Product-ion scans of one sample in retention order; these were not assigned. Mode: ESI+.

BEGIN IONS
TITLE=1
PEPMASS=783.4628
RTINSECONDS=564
95.0469 6
107.0842 6
250.1952 6
291.2099 9
337.1058 100
338.1075 27
350.1954 6
359.2535 6
387.2510 7
432.2660 5
462.2888 7
469.3307 11
531.4001 6
595.4684 6
780.2518 6
780.5950 6
780.6663 11
781.1089 9
END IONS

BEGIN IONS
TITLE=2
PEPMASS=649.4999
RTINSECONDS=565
137.1098 6
175.1351 5
209.1261 6
223.0924 5
298.7426 6
308.8824 6
337.1046 100
338.1097 25
365.1443 7
373.9548 6
392.3698 6
525.8688 6
627.5118 5
646.5790 9
647.0159 7
647.1267 6
647.4447 12
647.4755 13
END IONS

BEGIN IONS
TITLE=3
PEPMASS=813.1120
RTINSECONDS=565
115.1112 12
117.0911 5
173.1542 20
174.1601 4
175.1358 4
231.1944 14
255.1550 3
289.2397 3
365.1357 27
366.1389 8
367.1393 5
659.4800 4
803.5795 4
804.0646 3
809.6158 71
810.1160 96
810.6188 100
811.1166 25
END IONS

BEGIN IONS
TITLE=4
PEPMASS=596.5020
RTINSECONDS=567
125.0965 13
139.0819 8
140.1155 12
183.1029 19
195.1056 12
213.1071 16
228.0375 7
235.1744 10
259.1632 10
262.2211 7
277.1793 15
278.1761 9
283.2637 13
295.1905 100
296.1976 9
576.5419 9
593.5125 10
594.5022 10
END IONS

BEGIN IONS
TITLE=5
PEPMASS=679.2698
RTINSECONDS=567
146.1114 5
173.1568 4
203.1603 3
205.1431 3
217.1254 3
270.9762 3
271.2480 4
282.1882 4
310.2235 3
330.2370 4
337.1042 44
338.1083 19
365.1360 100
366.1410 31
482.7655 3
526.0381 5
643.4405 5
663.4490 7
END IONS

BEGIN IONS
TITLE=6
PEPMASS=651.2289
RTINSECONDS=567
129.9878 5
185.1358 5
206.9926 5
222.0871 5
255.2303 5
265.1235 5
302.8810 5
337.1063 100
338.1092 14
339.1107 7
340.1157 12
349.2588 5
361.2335 7
365.1333 13
379.2415 8
648.9562 7
649.4812 9
649.5207 11
END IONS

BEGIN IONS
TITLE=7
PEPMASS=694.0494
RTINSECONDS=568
115.1132 52
117.0909 94
173.1519 71
231.1965 45
255.2290 56
337.1046 48
381.1097 56
386.3168 41
414.8158 41
567.0790 47
685.5206 100
687.4841 83
690.5818 42
691.4939 50
691.6174 42
692.3839 62
692.5080 64
692.5452 59
END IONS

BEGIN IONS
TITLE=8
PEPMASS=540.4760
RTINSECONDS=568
175.1095 11
193.1234 41
205.1089 10
211.1332 100
212.1386 21
254.2443 12
281.2965 25
282.2762 21
283.2680 13
299.3033 17
309.3301 16
495.3889 14
523.4872 16
524.4978 14
537.5353 28
538.4348 14
538.5389 42
540.4762 11
END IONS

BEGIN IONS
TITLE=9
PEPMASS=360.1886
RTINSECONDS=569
104.9511 3
105.0335 31
106.0401 7
107.9673 6
125.0996 2
129.9854 2
158.9609 2
163.0758 100
164.0794 13
165.0748 2
192.9453 2
277.9224 2
287.2166 2
316.1898 3
END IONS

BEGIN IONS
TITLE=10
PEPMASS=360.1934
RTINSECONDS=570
105.0341 29
106.0130 2
106.0366 7
158.9743 2
163.0754 100
164.0787 15
165.0797 2
190.9015 2
END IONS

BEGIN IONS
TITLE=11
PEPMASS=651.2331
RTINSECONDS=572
139.1123 5
175.1404 6
202.8740 6
241.0471 5
255.2342 11
267.1733 6
307.1623 6
309.2730 6
310.1628 6
337.1049 100
338.1066 47
351.2158 5
365.1333 7
365.1908 6
626.8748 6
648.6301 6
649.5013 6
649.7243 5
END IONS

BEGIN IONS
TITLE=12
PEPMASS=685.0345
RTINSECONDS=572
115.1108 28
117.0904 46
173.1528 100
175.1302 33
214.1530 25
231.1968 41
233.1748 54
269.7188 57
270.2160 26
272.1935 25
289.2374 24
298.7349 25
327.7630 34
330.2380 35
337.1021 31
339.1119 31
365.1285 29
683.5093 22
END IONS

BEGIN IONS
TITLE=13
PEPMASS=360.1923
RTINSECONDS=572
105.0336 49
106.0369 4
134.1023 2
162.9715 2
163.0763 100
164.0781 15
281.2469 2
323.2716 2
343.1483 2
END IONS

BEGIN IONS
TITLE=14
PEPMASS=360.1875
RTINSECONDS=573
105.0333 19
107.9644 3
163.0763 100
164.0792 12
END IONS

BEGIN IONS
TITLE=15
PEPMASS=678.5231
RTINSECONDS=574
173.1552 4
233.1776 2
271.2083 2
283.2570 3
309.2738 5
337.1044 49
337.1644 3
338.1111 10
339.1092 2
365.1360 100
366.1398 26
367.1399 3
663.4502 4
675.4517 2
675.5231 2
675.5756 2
676.5117 3
676.6014 3
END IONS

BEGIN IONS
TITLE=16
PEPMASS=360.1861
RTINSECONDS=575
105.0337 28
106.0366 3
163.0759 100
164.0786 13
END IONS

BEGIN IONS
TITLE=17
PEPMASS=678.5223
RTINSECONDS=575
117.0896 2
142.1169 2
217.1106 2
233.1790 2
283.2656 2
337.1045 45
338.1086 8
339.1078 2
365.1357 100
366.1376 17
366.1858 2
367.1418 3
379.2640 2
391.2500 2
663.4451 2
676.5175 2
END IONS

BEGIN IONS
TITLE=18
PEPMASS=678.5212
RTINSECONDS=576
227.2021 3
283.2623 7
285.2456 2
337.1043 53
338.1066 14
365.1358 100
366.1390 20
367.1440 3
379.2912 2
495.2632 3
626.4466 2
663.4578 2
675.5479 3
676.4783 2
676.5136 5
676.5854 2
676.9976 3
END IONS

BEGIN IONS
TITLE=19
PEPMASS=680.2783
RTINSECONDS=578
173.1550 8
233.1713 5
256.2347 3
289.2317 3
327.7604 3
337.1057 55
338.1069 22
339.0996 4
365.1345 100
366.1399 20
367.1428 4
367.2147 3
378.2849 3
590.4332 3
663.4526 4
676.4735 3
677.5961 3
678.5101 4
END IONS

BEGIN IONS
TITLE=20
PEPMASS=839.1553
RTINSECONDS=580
115.1105 55
117.0909 100
129.0984 40
163.1443 37
173.1556 38
175.1299 47
185.1357 44
227.2014 32
255.1603 32
341.2715 34
365.1338 78
366.1375 30
425.3125 33
481.2636 32
587.4711 56
609.4648 42
835.7043 36
837.6226 75
END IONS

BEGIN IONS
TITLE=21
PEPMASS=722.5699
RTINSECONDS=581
115.1149 43
117.0907 100
129.9810 69
173.1545 81
174.1578 41
253.1508 41
283.2653 80
299.2414 43
307.2623 40
350.2590 41
365.1356 54
622.2689 41
714.5459 66
715.0453 63
719.8698 51
720.2111 59
720.5328 69
720.6301 94
END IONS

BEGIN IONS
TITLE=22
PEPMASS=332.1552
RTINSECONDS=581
105.0335 23
106.0358 7
113.1065 4
121.1005 3
149.0599 100
150.0624 16
165.9216 4
167.1429 3
175.1115 3
247.1041 3
330.2188 5
END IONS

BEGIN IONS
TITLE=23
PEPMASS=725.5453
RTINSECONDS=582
115.1087 10
117.0933 17
173.1534 20
262.1921 6
372.2577 7
413.9011 7
429.2828 10
496.9921 7
519.8001 7
608.7388 7
714.0383 8
714.5272 8
721.5450 8
721.8806 10
722.5526 69
722.8712 7
723.0502 100
723.5565 34
END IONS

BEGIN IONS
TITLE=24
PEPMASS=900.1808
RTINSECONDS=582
115.0773 14
115.1114 33
116.1162 13
117.0881 17
173.1536 25
185.1302 15
231.1850 12
241.1892 12
289.2364 15
293.9137 13
347.2832 19
429.2887 14
809.0330 12
896.6789 69
897.1809 100
897.5900 12
897.6837 81
898.1797 49
END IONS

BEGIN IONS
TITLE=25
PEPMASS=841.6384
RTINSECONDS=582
115.1100 21
117.0892 17
175.1299 10
231.1909 17
233.1792 20
255.1667 10
337.1119 15
371.2418 9
387.2709 10
561.3692 10
675.4869 10
810.2493 10
830.6426 12
838.1259 13
838.6357 59
838.9089 12
839.1378 100
839.6436 82
END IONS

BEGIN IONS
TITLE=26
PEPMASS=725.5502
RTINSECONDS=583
115.1148 9
117.0922 15
118.0986 6
173.1535 17
174.1617 8
175.1338 14
231.1945 10
233.1740 7
298.7490 5
313.1992 7
641.4549 5
714.0392 6
714.5420 13
717.0144 6
722.3124 5
722.5534 88
723.0519 100
723.5533 56
END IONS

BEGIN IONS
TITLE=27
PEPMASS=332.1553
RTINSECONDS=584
98.0652 2
105.0339 13
106.0354 2
107.9691 2
109.0975 2
149.0602 100
150.0637 15
151.0649 2
196.1259 2
197.9738 2
231.0919 2
314.2815 2
END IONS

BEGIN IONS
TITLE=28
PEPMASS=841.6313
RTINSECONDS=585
115.1108 12
117.0898 12
173.1520 23
175.1332 7
227.2015 11
231.1927 12
233.1698 17
233.1910 11
251.1835 8
261.2267 9
307.2246 8
453.3718 8
830.5889 7
837.6387 10
838.6320 95
838.8673 9
839.1336 100
839.6377 94
END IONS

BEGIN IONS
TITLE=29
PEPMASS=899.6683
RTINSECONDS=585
115.1101 17
117.0895 32
173.1544 56
174.1612 11
231.1945 15
298.7375 10
299.7330 10
307.8313 9
313.2057 15
369.2613 9
388.2765 9
427.2999 9
433.4032 9
444.7516 10
896.6738 100
897.0137 9
897.1771 88
897.6786 53
END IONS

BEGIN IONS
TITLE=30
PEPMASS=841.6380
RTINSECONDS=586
115.1113 6
117.0903 9
173.1525 11
174.1601 5
175.1340 10
203.1656 4
231.1917 11
289.2361 6
615.5189 5
739.7235 5
830.1197 6
830.6508 5
837.9794 5
838.2841 8
838.6304 78
839.1342 100
839.6380 85
840.1339 39
END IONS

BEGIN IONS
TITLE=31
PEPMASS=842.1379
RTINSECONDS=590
115.1112 21
117.0914 13
173.1543 28
231.1932 10
232.1963 6
233.1767 9
289.2316 8
291.2190 8
430.2879 6
462.9343 6
777.5784 7
831.1201 7
838.6347 66
839.1354 100
839.5298 10
839.6378 71
840.1368 44
840.6301 15
END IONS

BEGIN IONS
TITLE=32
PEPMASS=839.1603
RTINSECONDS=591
115.1132 69
117.0918 56
173.1538 100
174.1565 49
175.1310 27
231.1935 28
233.1779 44
259.9155 37
278.2639 29
291.2191 40
337.1043 37
453.3129 32
473.1488 28
545.3643 28
737.5033 37
802.6940 30
830.1321 41
837.6435 41
END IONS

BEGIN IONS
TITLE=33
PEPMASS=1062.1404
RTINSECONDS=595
107.9728 6
112.0875 11
141.0890 6
141.1134 100
142.1188 14
214.7615 6
420.2471 5
525.7183 6
677.9844 5
696.3455 9
866.6018 5
890.5693 6
900.9113 6
906.4698 5
944.0673 5
997.2348 5
1019.7120 6
1035.3008 7
END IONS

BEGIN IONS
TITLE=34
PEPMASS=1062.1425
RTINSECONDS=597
99.0798 6
107.0862 5
112.0864 10
117.0714 5
131.0893 6
141.1127 100
142.1165 11
153.0924 6
178.9975 7
209.0741 6
215.1491 7
225.8118 8
230.1134 6
239.1336 6
274.1630 7
276.1781 6
382.1934 6
656.1705 6
END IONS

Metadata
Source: Homo sapiens
Acquired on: maXis
Sample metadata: material: skin swab
Dataset: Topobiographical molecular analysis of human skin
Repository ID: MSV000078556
